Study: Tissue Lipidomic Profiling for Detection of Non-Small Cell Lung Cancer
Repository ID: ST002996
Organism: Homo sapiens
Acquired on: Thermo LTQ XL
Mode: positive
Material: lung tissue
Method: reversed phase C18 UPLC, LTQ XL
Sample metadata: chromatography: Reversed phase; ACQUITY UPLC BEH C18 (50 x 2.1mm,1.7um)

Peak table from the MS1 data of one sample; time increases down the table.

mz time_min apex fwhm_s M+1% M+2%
686.5864 15.23 1.3e4 7 - -
162.1598 15.23 1.3e4 7 - -
1323.2761 15.23 1.3e4 4 - -
199.0954 15.23 9.5e3 10 - -
882.7240 15.23 8.9e3 11 - -
1334.2087 15.23 7.7e3 4 128 46
1359.9373 15.23 7.7e3 4 - -
818.6645 15.24 1.0e5 7 47 -
803.7047 15.24 9.3e4 6 50 15
894.6971 15.24 8.3e4 7 57 -
674.6464 15.24 5.9e4 8 44 10
1292.2194 15.24 5.1e4 6 108 49
197.2334 15.24 2.1e4 4 - -
199.0909 15.26 1.4e4 8 - -
482.9550 15.26 1.2e4 8 80 -
108.3075 15.26 7.3e3 5 - -
816.7312 15.27 9.1e4 9 - -
815.5515 15.27 1.9e4 8 54 -
815.9283 15.27 1.0e4 11 80 -
1485.3063 15.29 5.5e4 6 110 51
604.6040 15.29 5.3e4 8 33 -
1463.3254 15.29 3.9e4 6 80 51
203.9287 15.29 3.3e4 10 16 -
816.6473 15.29 2.9e4 9 38 -
818.7314 15.29 2.6e4 8 - -
1244.2251 15.29 1.8e4 6 76 23
1437.3048 15.29 1.8e4 5 76 -
273.5057 15.29 1.7e4 11 - -
204.1790 15.29 1.6e4 10 - -
866.7007 15.29 1.6e4 11 64 -
654.6405 15.29 1.3e4 11 35 -
816.0121 15.29 1.2e4 7 63 -
816.0240 15.29 1.1e4 4 56 -
815.9733 15.29 1.1e4 4 - -
815.4598 15.29 1.1e4 8 96 -
429.2010 15.29 1.1e4 4 - -
815.3313 15.29 1.1e4 5 - -
815.4154 15.29 1.0e4 6 124 -
815.3488 15.29 8.6e3 9 - -
816.0536 15.29 7.9e3 10 120 -
828.6931 15.31 9.0e4 9 44 -
886.6681 15.31 2.6e4 10 30 -
1459.2923 15.31 2.3e4 8 121 53
816.7905 15.31 1.8e4 10 40 -
815.4509 15.31 1.3e4 10 81 -
199.0921 15.31 1.2e4 8 - -
1235.0264 15.31 1.1e4 10 128 -
861.6415 15.31 9.9e3 13 - -
816.1567 15.31 9.8e3 8 - -
815.9503 15.31 9.5e3 10 - -
899.7166 15.31 9.5e3 6 - -
815.3739 15.31 9.3e3 9 138 -
838.6859 15.32 7.3e4 11 - -
197.2409 15.32 2.4e4 5 - -
827.6782 15.32 1.9e4 8 100 -
816.8158 15.32 1.7e4 6 - -
204.0538 15.32 1.3e4 8 - -
815.3653 15.32 1.2e4 6 105 -
815.4703 15.32 1.2e4 7 222 -
815.4384 15.32 1.1e4 8 102 -
816.0749 15.32 8.0e3 9 75 67
930.7309 15.32 7.4e3 6 - -
815.6664 15.34 9.5e4 10 75 22
816.6654 15.34 4.4e4 11 48 -
815.8273 15.34 2.0e4 9 68 -
815.8870 15.34 1.3e4 8 58 -
199.0874 15.34 1.2e4 8 - -
816.0401 15.34 9.9e3 8 64 -
815.4254 15.34 8.6e3 10 - -
815.9757 15.34 7.9e3 6 - -
815.6379 15.35 4.7e4 8 52 -
815.7829 15.35 4.0e4 8 58 -
815.5065 15.35 1.7e4 7 39 -
885.6651 15.37 5.2e4 10 - -
197.2368 15.37 2.6e4 10 - -
839.6884 15.37 1.8e4 10 - -
860.6382 15.37 1.5e4 22 - -
815.4806 15.37 1.2e4 11 64 -
852.6488 15.38 4.4e4 8 47 -
676.6257 15.38 3.8e4 9 56 12
1368.3883 15.38 1.9e4 7 102 -
1050.7741 15.38 1.4e4 9 53 -
652.6246 15.38 1.0e4 6 - -
816.8188 15.38 8.2e3 5 - -
838.7093 15.40 2.2e4 9 53 13
644.5970 15.40 1.5e4 14 35 -
828.6484 15.41 3.0e4 16 60 -
862.6692 15.41 8.0e3 8 73 -
1150.8220 15.41 8.0e3 7 49 47
794.6918 15.43 2.9e4 8 52 18
773.6557 15.43 2.6e4 7 36 -
1482.3062 15.43 8.9e3 7 142 -
1485.3261 15.43 8.3e3 4 - -
1456.2864 15.43 7.6e3 4 90 -
834.6810 15.45 9.4e4 7 41 11
620.6359 15.45 4.9e4 7 37 -
536.5777 15.45 4.1e4 8 32 -
1026.7760 15.46 3.5e4 10 69 20
702.6414 15.46 1.8e4 9 56 -
858.6958 15.46 1.4e4 11 56 -
672.6281 15.46 8.5e3 9 51 -
728.6572 15.48 2.1e4 8 47 -
843.7329 15.48 1.5e4 9 47 -
828.6836 15.48 1.4e4 10 58 -
663.5727 15.50 2.5e4 9 46 -
367.3369 15.50 1.3e4 13 - -
684.6283 15.50 9.9e3 8 45 -
644.6344 15.50 8.9e3 8 - -
989.7716 15.50 7.9e3 8 - -
652.6257 15.53 1.4e4 10 58 -
690.5831 15.53 1.2e4 7 52 -
199.0953 15.53 1.2e4 7 - -
832.6798 15.53 1.1e4 10 - -
744.6512 15.53 8.5e3 7 49 -
1367.9145 15.53 8.3e3 9 69 -
1470.3042 15.53 7.8e3 4 - -
1242.1753 15.53 7.8e3 4 - -
802.6701 15.53 7.4e3 11 50 -
995.7820 15.55 6.0e4 7 68 -
1272.2540 15.55 3.4e4 7 84 42
1076.7914 15.55 2.9e4 7 63 -
1294.2357 15.55 2.3e4 6 95 50
988.7679 15.55 9.4e3 9 - -
1206.7943 15.55 8.9e3 19 - -
658.6126 15.56 7.5e4 8 33 9
618.6202 15.56 6.9e4 8 33 6
1021.7977 15.56 5.3e4 8 58 -
1283.1837 15.56 3.5e4 7 91 39
760.6467 15.56 2.2e4 7 57 -
786.6619 15.56 1.6e4 5 - -
978.7539 15.56 1.2e4 7 94 -
1004.7683 15.56 1.1e4 8 - -
848.6395 15.56 1.0e4 12 44 -
626.6100 15.56 7.3e3 8 - -
668.6210 15.58 6.3e4 8 41 8
846.2944 15.58 5.8e4 8 72 47
694.6363 15.58 4.9e4 9 35 6
1102.8066 15.58 1.9e4 11 75 -
842.7088 15.58 1.3e4 6 53 -
678.6408 15.58 1.2e4 8 45 -
1267.1779 15.58 1.1e4 7 108 40
1309.1991 15.58 8.5e3 8 75 -
854.6649 15.58 7.9e3 9 66 -
786.6400 15.60 7.3e4 8 42 7
1272.1313 15.60 2.7e4 7 77 38
1442.4053 15.60 1.9e4 8 - -
1047.8127 15.60 1.9e4 11 57 23
1205.3153 15.60 9.9e3 7 78 69
607.5675 15.60 9.8e3 8 58 -
636.6103 15.60 9.5e3 9 40 -
1270.2762 15.60 8.1e3 7 98 -
647.5600 15.61 4.7e4 8 34 7
1443.4048 15.61 2.9e4 7 113 87
660.6669 15.61 1.8e4 8 46 -
836.6543 15.61 1.6e4 8 56 -
814.7159 15.63 2.9e4 7 - -
720.6522 15.63 2.7e4 8 46 -
971.7812 15.63 2.2e4 8 70 -
816.6508 15.63 1.3e4 7 34 -
1164.8370 15.63 7.7e3 8 89 -
997.7976 15.65 3.5e4 8 52 20
760.6229 15.65 1.8e4 7 39 -
108.9221 15.65 1.8e4 5 - -
109.0332 15.65 1.5e4 5 - -
109.1441 15.65 1.1e4 5 - -
656.6323 15.66 1.0e4 8 66 -
817.6128 15.66 9.1e3 8 - -
197.2391 15.66 8.0e3 6 - -
1052.7919 15.68 5.2e4 7 46 -
826.7157 15.68 5.2e4 7 41 12
898.7282 15.68 3.5e4 11 50 12
406.3300 15.68 1.4e4 15 27 -
664.6619 15.68 8.5e3 6 49 -
710.6307 15.68 7.9e3 11 38 -
746.6675 15.68 7.6e3 7 - -
980.7680 15.68 7.3e3 9 - -
762.6626 15.70 3.4e4 6 37 11
1078.8074 15.70 3.2e4 16 79 -
736.6468 15.70 3.0e4 5 40 12
922.7277 15.70 1.9e4 9 55 21
698.6431 15.70 9.9e3 6 41 -
638.6473 15.71 3.8e4 7 26 -
658.6487 15.73 7.4e3 12 - -
1284.2911 15.75 1.1e4 5 104 51
1348.2821 15.75 9.0e3 6 106 58
990.7565 15.75 8.0e3 7 80 -
1326.3021 15.77 2.0e4 7 103 61
1005.8021 15.77 1.7e4 9 63 -
979.7857 15.77 1.5e4 10 52 25
197.2343 15.77 1.4e4 9 - -
740.5239 15.77 1.3e4 9 33 -
650.5892 15.77 1.2e4 5 - -
962.7590 15.77 1.2e4 9 61 26
831.7341 15.77 1.1e4 7 40 -
988.7729 15.77 1.0e4 7 - -
1297.2000 15.77 9.4e3 5 73 37
682.6714 15.77 7.8e3 7 47 -
856.6812 15.77 7.7e3 9 - -
1002.7765 15.78 4.2e4 7 59 18
1054.8078 15.80 8.8e4 10 72 20
